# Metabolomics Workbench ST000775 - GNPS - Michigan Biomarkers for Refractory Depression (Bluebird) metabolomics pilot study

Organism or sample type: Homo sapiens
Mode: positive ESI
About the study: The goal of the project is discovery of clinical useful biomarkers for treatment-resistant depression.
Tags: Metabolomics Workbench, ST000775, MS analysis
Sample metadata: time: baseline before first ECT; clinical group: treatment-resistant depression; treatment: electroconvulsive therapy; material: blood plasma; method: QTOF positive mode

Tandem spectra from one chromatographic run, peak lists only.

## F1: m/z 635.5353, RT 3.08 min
# m/z;rel_int
635.5355;1000
355.2133;383
59.0636;153
195.0343;67
373.2300;59
575.2114;49
575.3975;49
133.0768;32
237.0780;21
373.2438;13

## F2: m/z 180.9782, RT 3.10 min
# m/z;rel_int
98.9762;1000
56.9666;109
140.0036;102
121.1243;79
164.1357;74
71.9513;49
61.0698;22
54.9858;21

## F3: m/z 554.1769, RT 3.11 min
# m/z;rel_int
371.0989;1000
355.0711;780
223.0648;284
281.0491;211
267.0005;198
554.1750;190
207.0331;128
297.0849;81
537.1600;71
519.1396;47

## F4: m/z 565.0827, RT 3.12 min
# m/z;rel_int
371.0562;1000
195.0361;281
329.0100;135
565.0831;133
353.0423;42
311.0107;37
310.9910;30
116.9676;29

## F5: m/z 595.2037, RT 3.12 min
# m/z;rel_int
560.4801;1000
595.2016;711
578.4875;652
59.0621;250
401.1921;193
542.4685;182
559.4698;123
577.4791;121
392.3685;87
279.2387;69

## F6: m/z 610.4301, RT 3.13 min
# m/z;rel_int
610.4301;1000
417.3698;664
151.0754;283
557.3812;242
482.3698;83
575.4714;72
593.5031;59
593.4818;58
441.3689;55
355.0614;39

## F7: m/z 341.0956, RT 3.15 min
# m/z;rel_int
341.0968;1000
59.0634;417
281.0418;143
265.0559;93
214.9525;83
67.0622;47
85.0698;39
77.0394;37
98.9727;28
57.0723;21

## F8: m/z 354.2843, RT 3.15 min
# m/z;rel_int
354.2818;1000
103.0755;521
292.9987;264
337.2378;248
232.9767;235
273.2568;223
175.1273;200
163.1355;148
59.0619;133
59.0509;118

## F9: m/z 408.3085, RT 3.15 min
# m/z;rel_int
408.3096;1000
250.1774;918
221.1758;508
266.1740;312
149.0225;301
195.1193;248
309.0431;226
406.3023;212
81.0206;201
406.2928;192

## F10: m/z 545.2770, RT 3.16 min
# m/z;rel_int
435.1680;1000
229.0004;358
545.2797;264
183.0429;217
379.1064;192
152.9897;127
240.0916;64
165.0294;49
91.0557;36
144.9465;35

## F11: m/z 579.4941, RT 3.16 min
# m/z;rel_int
579.4937;1000
543.4758;541
561.5013;521
171.1013;163
519.3379;151
59.0630;121
535.2057;115
525.4416;114
561.4612;78
233.1965;76

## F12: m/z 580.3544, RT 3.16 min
# m/z;rel_int
195.0352;1000
580.3519;207
116.9686;185
562.4869;163
539.2308;80
520.2984;59
545.4229;40
416.2596;35
545.4476;20

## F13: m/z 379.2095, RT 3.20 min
# m/z;rel_int
214.9558;1000
280.0949;417
279.0965;395
258.9664;336
217.0230;316
149.0249;316
258.9506;218
256.9621;188
319.2042;180
256.9966;138

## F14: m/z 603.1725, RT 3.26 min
# m/z;rel_int
323.2724;1000
259.0651;874
483.2128;834
439.1995;611
59.0616;563
481.2614;542
427.0074;438
543.3859;412
217.0182;397
409.3146;357

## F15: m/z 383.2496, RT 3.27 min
# m/z;rel_int
323.2240;1000
383.2552;299
341.2338;153
324.2365;29

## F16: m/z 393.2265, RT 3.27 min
# m/z;rel_int
376.2552;1000
149.0257;768
352.3076;596
217.0180;446
302.1781;242
352.3322;174
195.0392;173
99.0750;115
376.2935;90
116.9713;67

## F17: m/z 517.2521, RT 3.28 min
# m/z;rel_int
232.9861;1000
323.2352;48
148.8902;32

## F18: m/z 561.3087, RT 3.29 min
# m/z;rel_int
217.0175;1000
561.3085;257
367.2802;88
501.2952;37

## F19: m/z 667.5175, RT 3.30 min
# m/z;rel_int
667.5149;1000
323.2245;278
607.4981;248
309.2087;164
383.2491;52
327.2243;34
341.2291;24
341.2469;21
473.3723;18
665.3494;13

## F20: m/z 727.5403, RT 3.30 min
# m/z;rel_int
667.5176;1000
443.2670;224
309.2088;182
607.4938;168
323.2270;123
727.5402;109
383.2524;90
341.2367;30
668.5225;24
327.2224;23

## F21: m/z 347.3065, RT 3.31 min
# m/z;rel_int
347.3015;1000
195.0308;416
153.0645;369
153.1420;369
71.0910;352
329.2924;325
287.2117;202
116.9678;193
67.0571;146
96.0878;117

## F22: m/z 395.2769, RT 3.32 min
# m/z;rel_int
395.2775;1000
201.0450;660
140.9890;101
335.0707;58
98.9389;48
219.0566;40
195.0322;38
378.2922;35
378.3224;35
274.9441;30

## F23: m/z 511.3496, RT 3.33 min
# m/z;rel_int
511.3504;1000
390.9659;233
195.0436;181
59.0630;164
476.2902;103
317.0023;84
408.9825;72
217.0195;52
452.2983;50
105.1096;48

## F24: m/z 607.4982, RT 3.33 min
# m/z;rel_int
323.2258;1000
607.4944;958
547.2346;142
341.2336;130
413.2694;53
475.3943;38
217.0081;35
195.0336;35

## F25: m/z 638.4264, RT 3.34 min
# m/z;rel_int
638.4240;1000
59.0631;244
518.2574;103
444.2577;39
578.2795;27
504.2454;23
582.2551;18
253.0927;13
293.0070;12
195.0357;12

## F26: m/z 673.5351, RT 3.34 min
# m/z;rel_int
329.2422;1000
673.5367;501
367.2815;117
389.2590;55
367.2950;53
574.3979;47
656.4928;33
389.2776;31
631.5251;29
253.0866;26

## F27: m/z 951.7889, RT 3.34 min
# m/z;rel_int
667.5147;1000
891.7712;104
607.4843;72
309.2089;72
323.2325;35
607.5302;23
891.7430;22

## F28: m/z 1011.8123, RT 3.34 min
# m/z;rel_int
667.5178;1000
1011.8083;778
727.5467;149
951.7724;90
635.4924;57
951.7372;25
727.5665;21
705.4453;21
383.2438;21
668.5422;21

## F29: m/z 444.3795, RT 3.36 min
# m/z;rel_int
444.3809;1000
59.0630;731
324.2290;183
323.2239;49
310.2117;49
384.2572;48
100.1123;32
250.1798;21
367.2619;20
309.2154;18

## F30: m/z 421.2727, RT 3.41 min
# m/z;rel_int
169.0225;1000
257.0053;488
275.0122;185
112.9983;148
361.0024;141
259.0594;90
256.9934;89
139.1253;88
256.9720;75
394.9796;74

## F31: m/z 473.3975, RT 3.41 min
# m/z;rel_int
473.3965;1000
195.0334;496
195.0443;363
88.0762;324
116.9674;130
279.0887;67
237.0786;62
201.0429;57
390.9565;53
279.0807;45

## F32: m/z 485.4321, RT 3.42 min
# m/z;rel_int
100.1140;1000
324.2257;513
195.0293;227
111.1292;86
83.0885;74
321.2130;49

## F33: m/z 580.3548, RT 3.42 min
# m/z;rel_int
195.0358;1000
100.1134;165
580.3523;164
562.4850;133
116.9685;130
563.4157;33
184.0773;29
134.9829;24

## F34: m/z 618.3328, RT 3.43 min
# m/z;rel_int
523.9413;1000
432.9331;606
496.2068;324

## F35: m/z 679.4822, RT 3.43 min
# m/z;rel_int
184.0723;1000
619.2219;593
395.0721;592
643.4265;302
259.0696;256
619.4449;198
100.1142;179
185.0743;162
184.0953;162

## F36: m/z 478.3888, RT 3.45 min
# m/z;rel_int
478.3879;1000
460.3740;387
442.3666;186
195.0360;162
414.3720;62
140.0703;56
164.0708;45
100.1118;40
176.0702;37
424.3674;33

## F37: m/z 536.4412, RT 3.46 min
# m/z;rel_int
478.3893;1000
536.4387;795
460.3754;301
281.0543;115
442.3654;105
140.0706;52
59.0616;50
503.1033;36
415.0381;30
341.0205;29

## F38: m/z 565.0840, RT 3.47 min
# m/z;rel_int
371.0538;1000
195.0351;264
329.0068;115
565.0836;112
310.9984;45
116.9704;35
268.9484;34

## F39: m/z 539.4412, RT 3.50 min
# m/z;rel_int
539.4388;1000
59.0623;448
479.1892;148
479.2130;148
260.9543;85
195.0391;77
504.3723;67
232.9820;46
282.0530;42
116.9700;41

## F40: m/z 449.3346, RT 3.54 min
# m/z;rel_int
59.0631;1000
449.3364;944
432.3744;173
195.0371;151
238.9591;57
413.3315;56
197.0462;52
116.9700;50
170.9059;48
260.9761;45

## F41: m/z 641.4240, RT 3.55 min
# m/z;rel_int
219.1746;1000
641.4230;382
195.0367;122
371.0504;85
582.3970;78
565.0830;75
606.3931;56
448.4091;46
565.3922;39
583.4024;23

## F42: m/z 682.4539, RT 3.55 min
# m/z;rel_int
665.4674;1000
665.4303;750
637.3450;550
59.0617;425
581.2576;292
608.2504;239
535.9327;224
496.2663;216
665.5204;187
609.3829;179

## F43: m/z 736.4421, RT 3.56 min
# m/z;rel_int
736.4338;1000
637.3429;597
676.3613;115
618.2025;94
184.0732;47
353.1891;46
581.2797;36
100.1154;34
618.1653;24
219.1829;22

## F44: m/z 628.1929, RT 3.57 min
# m/z;rel_int
371.0997;1000
355.0691;949
628.1927;643
445.1180;257
223.0630;213
266.9984;211
281.0506;202
429.0866;170
435.3771;169
341.0164;160

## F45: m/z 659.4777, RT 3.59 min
# m/z;rel_int
659.4866;1000
650.9731;123
623.4441;89
657.1441;59
460.2903;44
133.0850;41
642.4910;32
89.0628;31
482.3824;28
623.4888;25

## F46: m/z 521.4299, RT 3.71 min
# m/z;rel_int
521.4321;1000
195.0336;328
59.0630;229
184.0768;99
327.2468;70
445.3884;55
461.3461;42
116.9671;35
444.2841;27
237.1063;20

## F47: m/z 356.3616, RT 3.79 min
# m/z;rel_int
59.0630;1000
356.3563;857
253.1391;107
256.9595;76
123.1107;73
161.0985;64
338.3392;58
321.1511;57
249.1778;44
339.2428;39

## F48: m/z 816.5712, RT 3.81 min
# m/z;rel_int
816.5723;1000
798.5590;182
184.0736;159
185.0784;9
798.6165;6
716.4644;6
756.3519;5

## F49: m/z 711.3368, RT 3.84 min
# m/z;rel_int
711.3288;1000
427.3170;147
59.0636;121
426.3319;76
426.3074;64
517.3535;63
100.1093;52
517.3308;37
651.3672;35
563.2006;33

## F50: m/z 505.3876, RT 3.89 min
# m/z;rel_int
195.0391;1000
338.9595;381
505.3932;213
463.0918;204
428.3621;196
133.0853;191
496.8871;185
356.9813;179
384.9542;139
373.3049;137

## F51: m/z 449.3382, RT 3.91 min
# m/z;rel_int
449.3377;1000
59.0627;943
431.3663;47
405.3944;46
350.2450;42
300.9962;39
431.0044;35
238.9516;35
414.3159;34
195.0343;34

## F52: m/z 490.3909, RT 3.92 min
# m/z;rel_int
490.3845;1000
100.1131;597
473.2534;247
455.3396;143
361.1927;96
149.0256;56
237.0818;39
430.0293;26
296.3219;22
55.0562;19

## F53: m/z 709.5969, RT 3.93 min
# m/z;rel_int
425.3111;1000
709.5939;523
692.5562;238
692.5896;78
233.1738;71
175.1303;67
117.0894;63
133.0831;34
674.4663;34
291.2105;33

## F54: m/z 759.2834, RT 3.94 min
# m/z;rel_int
759.2748;1000
371.0536;276
565.0760;94
184.0745;86
59.0637;58
699.2400;54
504.1044;50
195.0425;43
282.0458;28
356.0787;28

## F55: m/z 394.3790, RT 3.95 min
# m/z;rel_int
59.0627;1000
394.3750;504
293.0038;251
232.9868;170
195.1201;143
377.3185;116
377.2616;106
227.2032;77
353.0645;48
229.9204;39

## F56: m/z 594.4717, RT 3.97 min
# m/z;rel_int
594.4779;1000
559.4732;495
279.2303;375
577.4815;209
100.1123;152
541.4593;85
477.3872;57
577.4520;56
261.2259;53
513.4679;49

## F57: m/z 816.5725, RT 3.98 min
# m/z;rel_int
816.5709;1000
798.5625;183
184.0730;144
799.6141;13
185.0752;9
813.9469;8

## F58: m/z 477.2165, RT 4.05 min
# m/z;rel_int
435.1677;1000
477.2170;515
229.0023;353
183.0420;187
165.0331;133
460.2832;80
379.0975;79
147.0207;78
372.9446;72
59.0630;67

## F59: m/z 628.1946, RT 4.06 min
# m/z;rel_int
371.1011;1000
355.0705;889
628.1924;533
445.1198;283
223.0636;254
266.9991;214
281.0514;214
341.0166;189
429.0897;124
297.0831;74

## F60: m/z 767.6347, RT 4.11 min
# m/z;rel_int
483.3529;1000
767.6335;588
750.6077;298
175.1330;87
233.1738;69
117.0912;53
291.2161;48
59.0514;23
349.2552;21
